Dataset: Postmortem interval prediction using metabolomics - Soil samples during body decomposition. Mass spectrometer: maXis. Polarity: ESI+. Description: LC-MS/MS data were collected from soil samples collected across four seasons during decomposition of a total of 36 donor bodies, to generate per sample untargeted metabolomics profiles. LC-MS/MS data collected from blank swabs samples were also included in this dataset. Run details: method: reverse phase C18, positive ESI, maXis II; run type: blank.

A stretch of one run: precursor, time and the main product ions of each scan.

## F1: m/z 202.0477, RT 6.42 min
82.9350:999 199.8572:568

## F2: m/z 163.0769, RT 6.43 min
105.0104:38 105.0251:137 163.0796:999

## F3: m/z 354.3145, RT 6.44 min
99.0627:828 205.1950:171 287.2309:560 295.1921:707 313.2726:365 331.2553:426 331.3076:999 332.3102:828 333.2958:426

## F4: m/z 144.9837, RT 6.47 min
121.9456:144 121.9695:536 131.9590:209 144.9853:999

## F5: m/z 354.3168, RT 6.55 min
94.0755:225 111.0621:472 175.9476:139 331.2841:891 331.3047:790 332.2716:403 332.3010:333 333.2342:147 349.3018:999

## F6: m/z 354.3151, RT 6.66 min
147.1121:326 223.0573:281 233.0668:281 268.0177:291 275.2393:266 295.2540:261 313.2859:567 331.2763:407 331.3119:999 332.2675:241 332.3096:361 333.3008:377 349.3103:266 350.3160:246

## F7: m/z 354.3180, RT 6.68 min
113.0774:182 215.0201:257 237.2004:217 313.2767:303 313.3132:323 314.2861:217 331.2578:212 331.2867:999 331.3185:348 332.2470:262 332.2927:207 332.3233:504 350.3152:257 350.8997:101

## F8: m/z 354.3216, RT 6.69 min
131.0749:242 164.9287:308 213.0801:220 216.2008:273 221.0021:242 222.0522:233 313.2929:361 331.2147:242 331.2757:612 331.3110:858 332.3050:304 333.2956:317 349.3131:400 354.3246:999

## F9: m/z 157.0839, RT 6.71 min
139.0918:192 157.0849:999

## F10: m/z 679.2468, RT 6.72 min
243.1019:20 265.1133:15 337.0006:22 337.0989:584 338.0910:70 338.1108:100 339.0939:29 343.2119:17 364.9879:32 365.0375:31 365.1328:999 366.0523:26 366.1427:219 367.1513:52

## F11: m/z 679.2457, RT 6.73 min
149.0547:27 243.0908:21 244.0764:18 252.0706:20 337.0641:94 337.1042:738 338.0607:18 338.1154:150 362.9814:18 365.1353:999 366.1379:284 367.1094:35 367.1376:23 367.1688:28

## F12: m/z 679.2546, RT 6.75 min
164.0809:16 243.0314:18 335.1838:16 336.9757:15 337.0020:38 337.1054:539 338.1123:91 339.0576:18 365.1350:999 366.1420:178 367.0922:31 367.1433:28 367.8363:16 383.1608:17

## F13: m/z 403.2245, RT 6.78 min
129.0220:281 139.0049:281 157.0103:329 185.0795:619 190.1667:207 213.0729:367 214.0877:217 217.0396:460 259.1552:999 269.1201:185 273.1035:456 329.1442:233 337.1038:306 361.1991:517

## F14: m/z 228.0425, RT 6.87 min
105.0145:180 105.0357:135 153.0918:165 191.1353:95 211.0983:150 228.0412:999

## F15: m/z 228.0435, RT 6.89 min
149.0519:196 228.0447:999

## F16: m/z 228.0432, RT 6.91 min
121.1063:98 169.1244:64 211.0900:72 228.0446:999

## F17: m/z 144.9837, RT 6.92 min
121.9682:999 123.9711:136 131.9704:118 144.9862:633

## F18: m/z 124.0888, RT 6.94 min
95.0881:111 124.0872:999

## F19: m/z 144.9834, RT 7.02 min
98.1055:129 121.9484:142 121.9715:471 128.1468:173 144.9798:999

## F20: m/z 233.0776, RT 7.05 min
233.0784:999

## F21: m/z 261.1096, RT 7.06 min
238.1305:81 261.1057:999

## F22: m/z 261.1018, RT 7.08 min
103.9638:893 159.1019:808 203.0525:999 222.8979:850 241.1927:893 258.7648:298

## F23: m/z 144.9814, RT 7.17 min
121.9641:575 123.9625:215 143.0349:181 144.9779:999

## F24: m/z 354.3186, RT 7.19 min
113.1236:96 117.0614:96 129.0751:111 131.0890:93 145.1027:77 147.0707:69 148.0930:82 313.2909:153 331.3009:838 332.3119:282 333.3082:82 349.2097:75 349.3104:193 354.3172:999

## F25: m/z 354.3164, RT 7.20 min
117.0735:67 218.1575:51 222.0485:98 236.0693:56 244.2236:51 313.2679:59 313.2968:166 331.2199:51 331.3056:999 332.2568:109 332.3007:119 333.3025:55 349.3076:71 354.3179:722

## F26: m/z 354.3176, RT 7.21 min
93.0394:153 95.0168:105 181.0898:103 187.1500:110 188.9915:121 313.2223:127 313.2903:115 314.2699:117 314.2923:136 330.9661:115 331.2993:586 332.3018:150 349.3023:121 354.3152:999

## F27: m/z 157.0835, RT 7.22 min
157.0847:999

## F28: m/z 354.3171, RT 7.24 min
95.0043:86 127.0958:70 135.0852:94 244.1198:70 253.2923:70 267.2473:61 313.2851:54 328.8842:66 331.3009:568 332.3530:92 333.3065:71 349.2662:59 349.3211:101 354.3196:999

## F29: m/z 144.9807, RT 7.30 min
121.9665:999 144.9839:603

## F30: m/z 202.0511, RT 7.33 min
146.0664:142 153.9697:102 184.1364:142 202.0522:999
